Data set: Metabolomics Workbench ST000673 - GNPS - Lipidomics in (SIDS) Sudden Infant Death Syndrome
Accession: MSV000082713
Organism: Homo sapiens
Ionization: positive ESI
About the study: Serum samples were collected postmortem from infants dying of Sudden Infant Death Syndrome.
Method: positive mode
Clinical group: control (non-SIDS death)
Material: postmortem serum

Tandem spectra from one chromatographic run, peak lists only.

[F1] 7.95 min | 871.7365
	mz[184.0736]=14
	mz[811.6560]=1
	mz[813.6836]=100
	mz[871.7373]=16

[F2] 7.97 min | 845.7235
	mz[184.0729]=16
	mz[769.6577]=1
	mz[787.6025]=1
	mz[787.6683]=100
	mz[845.7173]=20

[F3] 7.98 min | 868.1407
	mz[184.0737]=52
	mz[652.6415]=10
	mz[750.5576]=13
	mz[776.5884]=13
	mz[810.5603]=20
	mz[810.5978]=71
	mz[810.6519]=18
	mz[835.6750]=14
	mz[838.1320]=100
	mz[868.1379]=29

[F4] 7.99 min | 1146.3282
	mz[281.0508]=4
	mz[341.0199]=5
	mz[355.0704]=12
	mz[371.0981]=13
	mz[429.0896]=11
	mz[445.1202]=11
	mz[503.1125]=4
	mz[835.6656]=5
	mz[1111.2935]=13
	mz[1146.3248]=100

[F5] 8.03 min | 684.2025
	mz[147.0654]=1
	mz[207.0322]=2
	mz[221.0846]=4
	mz[266.9997]=2
	mz[281.0511]=3
	mz[341.0176]=15
	mz[355.0698]=10
	mz[400.9847]=2
	mz[429.0890]=24
	mz[684.2009]=100

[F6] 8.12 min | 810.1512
	mz[184.0723]=18
	mz[626.5834]=64
	mz[627.5397]=3
	mz[627.5847]=37
	mz[750.5772]=100
	mz[751.5806]=86
	mz[784.5814]=18
	mz[807.0851]=3

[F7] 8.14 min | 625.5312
	mz[59.0633]=11
	mz[88.1133]=2
	mz[625.5291]=100

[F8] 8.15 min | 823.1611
	mz[652.5997]=17
	mz[653.5999]=13
	mz[750.5715]=27
	mz[751.5842]=19
	mz[764.5921]=26
	mz[776.5926]=17
	mz[777.6006]=23
	mz[809.6492]=100
	mz[810.6495]=82
	mz[823.1616]=50

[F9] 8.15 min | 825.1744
	mz[184.0738]=80
	mz[653.6025]=10
	mz[776.5967]=24
	mz[777.5920]=19
	mz[779.6021]=9
	mz[811.6596]=17
	mz[813.6819]=100
	mz[814.6802]=96
	mz[815.7002]=16
	mz[825.1708]=59

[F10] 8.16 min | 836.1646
	mz[612.6046]=4
	mz[630.6196]=3
	mz[652.5979]=79
	mz[653.6001]=43
	mz[776.5905]=100
	mz[777.5945]=87
	mz[809.6599]=2
	mz[836.1638]=22

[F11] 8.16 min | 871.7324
	mz[184.0733]=14
	mz[688.5573]=1
	mz[752.6014]=1
	mz[795.6765]=1
	mz[811.6585]=10
	mz[812.5646]=2
	mz[812.6077]=1
	mz[813.6816]=100
	mz[815.6905]=1
	mz[871.7356]=18

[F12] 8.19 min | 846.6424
	mz[184.0731]=6
	mz[631.6224]=1
	mz[641.5856]=1
	mz[663.5706]=2
	mz[759.5753]=2
	mz[787.5612]=19
	mz[788.6429]=28
	mz[811.6790]=4
	mz[829.6981]=2
	mz[846.6348]=100

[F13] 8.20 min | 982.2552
	mz[281.0511]=4
	mz[341.0193]=4
	mz[355.0690]=17
	mz[371.0999]=18
	mz[429.0871]=9
	mz[445.1205]=13
	mz[503.1060]=3
	mz[519.1247]=2
	mz[824.6791]=2
	mz[982.2587]=100

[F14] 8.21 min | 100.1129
	mz[53.0385]=4
	mz[55.0575]=100
	mz[55.0800]=2
	mz[58.0666]=4
	mz[59.0633]=3
	mz[83.0874]=79
	mz[100.1135]=100

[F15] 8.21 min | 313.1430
	mz[65.0412]=7
	mz[91.0545]=65
	mz[100.0383]=2
	mz[121.0280]=2
	mz[149.0221]=100
	mz[205.0822]=24
	mz[212.0941]=2
	mz[212.1322]=10
	mz[239.0641]=8
	mz[296.1891]=2

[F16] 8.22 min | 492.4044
	mz[101.1099]=9
	mz[102.1285]=100
	mz[251.0444]=7
	mz[307.1093]=19
	mz[363.1711]=33
	mz[391.2820]=8
	mz[409.2137]=8
	mz[419.2320]=29
	mz[475.2968]=55
	mz[492.4034]=62

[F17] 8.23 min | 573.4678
	mz[59.0627]=20
	mz[175.1415]=1
	mz[370.3607]=3
	mz[555.5151]=1
	mz[573.4670]=100

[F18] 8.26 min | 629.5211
	mz[59.0628]=19
	mz[356.2820]=35
	mz[383.3163]=13
	mz[384.3196]=68
	mz[411.3434]=40
	mz[412.3543]=72
	mz[440.3849]=55
	mz[468.4157]=100
	mz[496.4450]=20
	mz[524.4850]=35

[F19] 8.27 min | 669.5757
	mz[59.0620]=14
	mz[341.2995]=5
	mz[651.6053]=3
	mz[669.5782]=100

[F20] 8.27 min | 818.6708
	mz[184.0733]=100
	mz[185.0715]=12
	mz[652.5963]=14
	mz[759.5370]=17
	mz[760.5843]=96
	mz[760.6121]=16
	mz[764.5935]=31
	mz[776.6012]=16
	mz[801.6810]=67
	mz[813.6875]=88

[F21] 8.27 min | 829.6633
	mz[184.0732]=21
	mz[185.0749]=3
	mz[640.5958]=9
	mz[649.6409]=3
	mz[652.5964]=11
	mz[764.5873]=20
	mz[776.5897]=21
	mz[811.6918]=7
	mz[823.6656]=100
	mz[824.6714]=9

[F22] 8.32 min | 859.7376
	mz[184.0727]=18
	mz[640.5988]=1
	mz[758.5732]=1
	mz[764.5961]=1
	mz[783.6697]=1
	mz[801.6805]=100
	mz[823.6661]=2
	mz[824.6776]=2
	mz[836.6768]=1
	mz[859.7333]=21

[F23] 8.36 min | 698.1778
	mz[369.3488]=2
	mz[498.1486]=2
	mz[521.1368]=13
	mz[579.1498]=2
	mz[583.5365]=1
	mz[594.1714]=19
	mz[636.1218]=1
	mz[638.1578]=100
	mz[656.1727]=6
	mz[698.1786]=50

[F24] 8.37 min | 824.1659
	mz[184.0725]=7
	mz[640.6020]=64
	mz[641.6041]=37
	mz[764.5928]=100
	mz[765.5956]=95
	mz[809.6469]=5
	mz[810.6549]=3
	mz[811.6600]=2
	mz[824.1635]=29

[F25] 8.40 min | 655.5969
	mz[59.0637]=29
	mz[264.2639]=5
	mz[265.2808]=7
	mz[282.2862]=2
	mz[283.2700]=4
	mz[300.2918]=8
	mz[381.2970]=6
	mz[619.6255]=32
	mz[637.6361]=100
	mz[655.5961]=7

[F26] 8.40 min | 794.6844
	mz[132.1404]=3
	mz[184.0726]=26
	mz[264.2672]=5
	mz[495.4036]=8
	mz[503.4056]=3
	mz[577.5259]=4
	mz[605.5385]=2
	mz[614.6328]=7
	mz[759.6400]=2
	mz[794.6809]=100

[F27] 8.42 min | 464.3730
	mz[74.0982]=84
	mz[102.1340]=6
	mz[149.0250]=3
	mz[171.1400]=1
	mz[341.0218]=9
	mz[341.1690]=2
	mz[405.3701]=1
	mz[447.1102]=7
	mz[447.3699]=13
	mz[464.3773]=100

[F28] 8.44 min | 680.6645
	mz[59.0631]=13
	mz[264.2686]=2
	mz[383.3160]=1
	mz[495.2574]=3
	mz[551.3303]=7
	mz[575.5219]=1
	mz[604.5991]=3
	mz[607.3878]=7
	mz[663.4537]=27
	mz[680.6662]=100

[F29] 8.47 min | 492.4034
	mz[100.1155]=4
	mz[101.1108]=11
	mz[102.1286]=100
	mz[251.0593]=3
	mz[307.1071]=10
	mz[363.1695]=23
	mz[419.2162]=3
	mz[419.2334]=12
	mz[475.3003]=37
	mz[492.4000]=62

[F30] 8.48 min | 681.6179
	mz[59.0632]=31
	mz[495.2659]=6
	mz[496.2708]=12
	mz[551.3373]=5
	mz[552.3282]=22
	mz[576.4963]=8
	mz[604.5972]=9
	mz[605.6002]=7
	mz[608.3964]=26
	mz[664.4558]=100
